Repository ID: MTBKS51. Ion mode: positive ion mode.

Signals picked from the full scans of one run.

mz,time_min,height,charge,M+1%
505.447,15.51,1.4e2,-,-
642.572,15.51,1.2e2,-,-
603.546,15.51,1.0e2,-,-
477.416,15.51,9.7e1,-,-
442.431,15.51,8.3e1,-,-
460.381,15.51,7.7e1,-,-
411.355,15.51,7.4e1,-,-
688.661,15.51,5.9e1,-,-
692.689,15.51,5.2e1,-,-
365.289,15.51,3.8e1,-,-
669.602,15.51,3.6e1,-,-
450.399,15.52,1.2e2,-,-
462.396,15.52,1.1e2,-,-
610.617,15.52,1.0e2,-,-
448.376,15.52,8.4e1,-,-
568.471,15.52,7.9e1,-,-
499.394,15.52,6.2e1,-,-
665.651,15.52,6.1e1,-,-
457.447,15.52,5.5e1,-,-
672.506,15.52,4.8e1,-,-
377.309,15.52,4.7e1,-,-
539.417,15.52,4.4e1,-,-
744.574,15.52,4.2e1,-,-
368.312,15.52,3.8e1,-,-
663.442,15.52,3.7e1,-,-
619.577,15.53,1.0e2,-,-
475.393,15.53,8.4e1,-,-
555.552,15.53,7.4e1,-,-
380.324,15.53,7.2e1,-,-
425.368,15.53,6.4e1,-,-
677.671,15.53,4.3e1,-,-
489.325,15.53,4.2e1,-,-
353.283,15.53,4.0e1,-,-
413.380,15.53,3.9e1,-,-
172.989,15.53,3.4e1,-,-
517.444,15.53,1.1e2,-,-
609.596,15.53,9.5e1,-,-
357.259,15.53,5.7e1,-,-
286.907,15.53,5.5e1,-,-
659.613,15.53,5.1e1,-,-
165.993,15.53,5.1e1,-,-
149.025,15.53,4.0e1,-,-
382.336,15.53,3.7e1,-,-
679.673,15.53,3.6e1,-,-
589.533,15.54,1.3e2,-,-
662.634,15.54,9.9e1,-,-
423.358,15.54,9.1e1,-,-
599.516,15.54,8.5e1,-,-
394.342,15.54,6.4e1,-,-
610.515,15.54,6.4e1,-,-
414.389,15.54,5.1e1,-,-
671.607,15.54,4.3e1,-,-
113.967,15.54,4.1e1,-,-
716.678,15.54,4.0e1,-,-
581.568,15.55,1.1e2,-,-
587.522,15.55,1.0e2,-,-
459.351,15.55,7.3e1,-,-
641.562,15.55,6.1e1,-,-
513.403,15.55,6.0e1,-,-
428.417,15.55,5.5e1,-,-
687.643,15.55,3.8e1,-,-
695.599,15.55,3.3e1,-,-
605.571,15.56,1.1e2,-,-
541.537,15.56,9.7e1,-,-
463.397,15.56,9.4e1,-,-
500.413,15.56,8.0e1,-,-
501.412,15.56,7.6e1,-,-
597.599,15.56,6.8e1,-,-
597.485,15.56,5.7e1,-,-
420.349,15.56,5.7e1,-,-
696.616,15.56,5.0e1,-,-
351.263,15.56,4.6e1,-,-
149.027,15.56,4.4e1,-,-
302.897,15.56,4.0e1,-,-
241.885,15.56,3.9e1,-,-
751.506,15.56,3.7e1,-,-
650.634,15.57,1.1e2,-,-
453.411,15.57,9.9e1,-,-
676.651,15.57,8.2e1,-,-
460.376,15.57,6.5e1,-,-
637.636,15.57,6.3e1,-,-
569.464,15.57,5.2e1,-,-
415.305,15.57,5.0e1,-,-
429.302,15.57,4.9e1,-,-
657.605,15.57,4.7e1,-,-
339.271,15.57,3.7e1,-,-
633.602,15.58,8.9e1,-,-
569.570,15.58,8.1e1,-,-
514.427,15.58,8.1e1,-,-
556.574,15.58,5.5e1,-,-
368.306,15.58,4.3e1,-,-
491.428,15.58,1.1e2,-,-
656.582,15.58,9.4e1,-,-
472.474,15.58,6.7e1,-,-
702.679,15.58,4.4e1,-,-
598.517,15.59,1.3e2,-,-
647.611,15.59,7.3e1,-,-
398.371,15.59,4.7e1,-,-
483.462,15.60,1.5e2,-,-
481.442,15.60,1.4e2,-,-
664.651,15.60,9.3e1,-,-
595.591,15.60,9.1e1,-,-
527.424,15.60,8.7e1,-,-
627.552,15.60,6.2e1,-,-
471.359,15.60,5.1e1,-,-
689.650,15.60,4.5e1,-,-
716.538,15.60,4.4e1,-,-
457.455,15.60,4.2e1,-,-
382.343,15.60,3.6e1,-,-
467.421,15.61,1.2e2,-,-
396.336,15.61,1.2e2,-,-
436.382,15.61,1.1e2,-,-
451.393,15.61,9.7e1,-,-
335.278,15.61,8.6e1,-,-
670.602,15.61,8.4e1,-,-
686.634,15.61,8.1e1,-,-
678.671,15.61,8.1e1,-,-
435.355,15.61,7.9e1,-,-
652.652,15.61,6.6e1,-,-
645.597,15.61,6.5e1,-,-
471.460,15.61,6.5e1,-,-
542.553,15.61,5.8e1,-,-
677.641,15.61,5.6e1,-,-
354.304,15.61,5.1e1,-,-
393.310,15.61,4.4e1,-,-
371.275,15.61,4.3e1,-,-
640.575,15.62,1.1e2,-,-
543.456,15.62,1.0e2,-,-
409.348,15.62,6.2e1,-,-
628.561,15.63,1.2e2,-,-
638.639,15.63,1.0e2,-,-
555.558,15.63,8.0e1,-,-
568.459,15.63,7.5e1,-,-
746.555,15.63,7.5e1,-,-
696.624,15.63,5.4e1,-,-
680.579,15.63,4.8e1,-,-
444.454,15.63,4.2e1,-,-
453.785,15.63,4.1e1,-,-
458.368,15.63,4.1e1,-,-
660.487,15.63,4.0e1,-,-
430.430,15.63,3.9e1,-,-
758.578,15.63,3.4e1,-,-
424.371,15.64,1.4e2,-,-
585.506,15.64,9.4e1,-,-
514.525,15.64,9.1e1,-,-
472.478,15.64,6.0e1,-,-
663.641,15.64,6.0e1,-,-
427.394,15.64,5.0e1,-,-
716.692,15.64,4.8e1,-,-
241.889,15.64,4.6e1,-,-
790.568,15.64,4.3e1,-,-
616.568,15.64,1.5e2,-,-
598.513,15.64,1.4e2,-,-
644.597,15.64,1.3e2,-,-
517.437,15.64,1.0e2,-,-
448.377,15.64,8.7e1,-,-
514.515,15.64,8.5e1,-,-
425.374,15.64,8.4e1,-,-
569.467,15.64,6.3e1,-,-
457.343,15.64,5.9e1,-,-
663.455,15.64,4.9e1,-,-
349.276,15.64,4.4e1,-,-
339.263,15.64,3.5e1,-,-
141.988,15.65,1.0e2,-,-
647.599,15.65,8.8e1,-,-
437.379,15.65,8.2e1,-,-
459.346,15.65,7.4e1,-,-
384.349,15.65,7.0e1,-,-
659.511,15.65,6.7e1,-,-
610.515,15.65,6.6e1,-,-
682.596,15.65,6.3e1,-,-
338.339,15.66,1.5e2,-,-
542.441,15.66,1.4e2,-,-
702.529,15.66,1.0e2,-,-
406.332,15.66,5.3e1,-,-
692.691,15.66,4.1e1,-,-
457.457,15.66,3.8e1,-,-
598.520,15.67,1.5e2,-,-
481.447,15.67,1.5e2,-,-
467.430,15.67,1.2e2,-,-
629.558,15.67,8.6e1,-,-
426.397,15.67,8.5e1,-,-
658.623,15.67,7.3e1,-,-
659.619,15.67,5.9e1,-,-
427.382,15.67,5.9e1,-,-
102.088,15.67,4.6e1,-,-
494.811,15.67,4.3e1,-,-
920.684,15.67,4.3e1,-,-
573.495,15.68,1.4e2,-,-
609.590,15.68,1.1e2,-,-
366.315,15.68,8.7e1,-,-
500.513,15.68,6.9e1,-,-
611.504,15.68,5.3e1,-,-
665.657,15.68,5.0e1,-,-
444.352,15.68,4.8e1,-,-
710.650,15.68,4.1e1,-,-
368.313,15.68,4.0e1,-,-
440.354,15.69,1.5e2,-,-
612.533,15.69,1.5e2,-,-
614.548,15.69,1.5e2,-,-
491.423,15.69,1.2e2,-,-
672.622,15.69,9.9e1,-,-
335.274,15.69,9.5e1,-,-
439.391,15.69,8.4e1,-,-
428.414,15.69,7.3e1,-,-
407.339,15.69,5.1e1,-,-
559.491,15.69,1.2e2,-,-
447.361,15.69,9.0e1,-,-
451.389,15.69,8.8e1,-,-
670.609,15.69,7.8e1,-,-
527.412,15.69,7.7e1,-,-
597.601,15.69,7.2e1,-,-
597.507,15.69,6.4e1,-,-
419.327,15.69,5.7e1,-,-
677.658,15.69,4.7e1,-,-
628.552,15.70,1.5e2,-,-
603.546,15.70,1.2e2,-,-
479.424,15.70,1.2e2,-,-
531.460,15.70,1.2e2,-,-
621.597,15.70,1.1e2,-,-
629.566,15.70,8.8e1,-,-
654.586,15.70,8.5e1,-,-
790.579,15.70,6.5e1,-,-
149.024,15.70,4.9e1,-,-
286.903,15.70,4.7e1,-,-
570.598,15.70,4.0e1,-,-
395.336,15.70,3.6e1,-,-
461.379,15.71,9.2e1,-,-
486.394,15.71,7.5e1,-,-
712.632,15.71,6.5e1,-,-
655.572,15.71,5.9e1,-,-
245.878,15.71,4.8e1,-,-
667.574,15.71,4.5e1,-,-
313.243,15.71,3.7e1,-,-
454.366,15.72,1.2e2,-,-
448.384,15.72,8.8e1,-,-
678.651,15.72,8.3e1,-,-
459.352,15.72,8.0e1,-,-
666.668,15.72,5.8e1,-,-
352.295,15.72,5.1e1,-,-
158.970,15.72,3.9e1,-,-
585.508,15.73,9.7e1,-,-
443.332,15.73,7.0e1,-,-
687.644,15.73,4.7e1,-,-
382.330,15.73,3.9e1,-,-
515.538,15.73,3.9e1,-,-
927.216,15.73,3.6e1,-,-
516.439,15.74,1.5e2,-,-
626.558,15.74,1.4e2,-,-
613.533,15.74,8.5e1,-,-
645.595,15.74,7.4e1,-,-
391.286,15.74,7.2e1,-,-
363.278,15.74,6.7e1,-,-
415.295,15.74,5.8e1,-,-
619.438,15.74,4.8e1,-,-
514.423,15.75,9.4e1,-,-
469.356,15.75,6.2e1,-,-
471.355,15.75,6.2e1,-,-
149.027,15.75,5.2e1,-,-
555.558,15.75,1.1e2,-,-
349.272,15.75,5.5e1,-,-
694.702,15.75,5.1e1,-,-
457.444,15.75,4.1e1,-,-
453.781,15.75,3.8e1,-,-
640.566,15.76,1.1e2,-,-
647.606,15.76,8.5e1,-,-
408.357,15.76,8.3e1,-,-
610.516,15.76,7.8e1,-,-
486.488,15.76,7.3e1,-,-
458.463,15.76,5.0e1,-,-
457.454,15.76,4.7e1,-,-
497.482,15.77,1.5e2,-,-
467.426,15.77,1.3e2,-,-
660.628,15.77,1.3e2,-,-
658.507,15.77,1.3e2,-,-
542.556,15.77,7.5e1,-,-
673.626,15.77,5.4e1,-,-
653.549,15.77,5.3e1,-,-
677.666,15.77,5.1e1,-,-
680.587,15.77,4.9e1,-,-
678.239,15.77,4.6e1,-,-
368.304,15.77,4.0e1,-,-
648.622,15.78,1.6e2,-,-
448.376,15.78,1.1e2,-,-
633.602,15.78,1.0e2,-,-
366.313,15.78,9.0e1,-,-
703.539,15.78,8.0e1,-,-
638.541,15.78,7.6e1,-,-
501.400,15.78,7.2e1,-,-
472.381,15.78,5.9e1,-,-
696.621,15.78,5.0e1,-,-
414.399,15.78,4.6e1,-,-
653.658,15.78,4.6e1,-,-
355.279,15.78,3.4e1,-,-
628.555,15.79,1.5e2,-,-
445.322,15.79,1.3e2,-,-
599.514,15.79,1.3e2,-,-
488.406,15.79,1.2e2,-,-
619.580,15.79,1.1e2,-,-
477.411,15.79,1.1e2,-,-
475.388,15.79,8.9e1,-,-
357.258,15.79,8.4e1,-,-
396.222,15.79,7.9e1,-,-
583.489,15.79,7.4e1,-,-
394.344,15.79,7.4e1,-,-
380.325,15.79,7.2e1,-,-
597.606,15.79,6.9e1,-,-
570.594,15.79,5.3e1,-,-
393.317,15.79,4.5e1,-,-
689.665,15.79,4.2e1,-,-
467.340,15.79,3.7e1,-,-
397.211,15.80,1.5e2,-,-
182.965,15.80,1.4e2,-,-
479.429,15.80,1.4e2,-,-
559.485,15.80,1.4e2,-,-
557.460,15.80,1.1e2,-,-
503.423,15.80,1.0e2,-,-
654.574,15.80,9.5e1,-,-
527.414,15.80,9.2e1,-,-
474.393,15.80,8.6e1,-,-
675.644,15.80,8.3e1,-,-
397.338,15.80,6.9e1,-,-
582.472,15.80,6.9e1,-,-
726.625,15.80,6.6e1,-,-
472.477,15.80,6.4e1,-,-
431.333,15.80,4.5e1,-,-
920.708,15.80,4.3e1,-,-
322.294,15.80,3.6e1,-,-
493.446,15.80,1.6e2,-,-
450.394,15.80,1.3e2,-,-
513.511,15.80,1.1e2,-,-
670.591,15.80,9.8e1,-,-
473.373,15.80,8.3e1,-,-
471.464,15.80,5.9e1,-,-
341.280,15.80,4.8e1,-,-
529.429,15.81,1.4e2,-,-
702.524,15.81,1.3e2,-,-
502.426,15.81,1.3e2,-,-
601.531,15.81,1.3e2,-,-
658.611,15.81,1.2e2,-,-
485.380,15.81,1.1e2,-,-
379.302,15.81,9.8e1,-,-
485.484,15.81,8.8e1,-,-
501.400,15.81,7.9e1,-,-
363.275,15.81,7.9e1,-,-
500.506,15.81,7.7e1,-,-
446.362,15.81,7.3e1,-,-
541.438,15.81,7.3e1,-,-
555.446,15.81,5.7e1,-,-
632.439,15.81,4.8e1,-,-
704.518,15.81,4.4e1,-,-
142.991,15.81,4.3e1,-,-
610.609,15.82,1.5e2,-,-
465.409,15.82,1.3e2,-,-
587.516,15.82,1.3e2,-,-
421.347,15.82,9.6e1,-,-
425.367,15.82,8.8e1,-,-
583.587,15.82,7.6e1,-,-
365.289,15.82,5.2e1,-,-
680.688,15.82,4.7e1,-,-
336.294,15.82,4.6e1,-,-
249.185,15.82,4.2e1,-,-
725.647,15.82,3.6e1,-,-
339.271,15.82,3.5e1,-,-
774.576,15.82,3.3e1,-,-
631.572,15.83,9.7e1,-,-
637.629,15.83,9.6e1,-,-
542.547,15.83,9.2e1,-,-
420.355,15.83,6.1e1,-,-
407.925,15.83,5.1e1,-,-
672.511,15.83,5.0e1,-,-
730.694,15.83,4.2e1,-,-
751.504,15.83,4.0e1,-,-
621.589,15.84,1.2e2,-,-
541.546,15.84,1.2e2,-,-
491.425,15.84,1.1e2,-,-
746.561,15.84,8.6e1,-,-
409.353,15.84,8.2e1,-,-
353.285,15.84,5.5e1,-,-
351.270,15.84,4.9e1,-,-
352.300,15.84,4.8e1,-,-
393.308,15.84,4.6e1,-,-
355.289,15.84,4.3e1,-,-
788.597,15.84,4.3e1,-,-
720.715,15.84,3.6e1,-,-
664.649,15.85,1.1e2,-,-
647.599,15.85,1.0e2,-,-
499.499,15.85,9.6e1,-,-
569.572,15.85,8.5e1,-,-
688.652,15.85,8.1e1,-,-
141.987,15.85,7.8e1,-,-
398.368,15.85,4.6e1,-,-
572.428,15.86,1.4e2,-,-
598.507,15.86,1.3e2,-,-
585.495,15.86,1.3e2,-,-
527.527,15.86,1.3e2,-,-
455.421,15.86,1.0e2,-,-
513.397,15.86,8.3e1,-,-
486.490,15.86,7.9e1,-,-
397.334,15.86,6.5e1,-,-
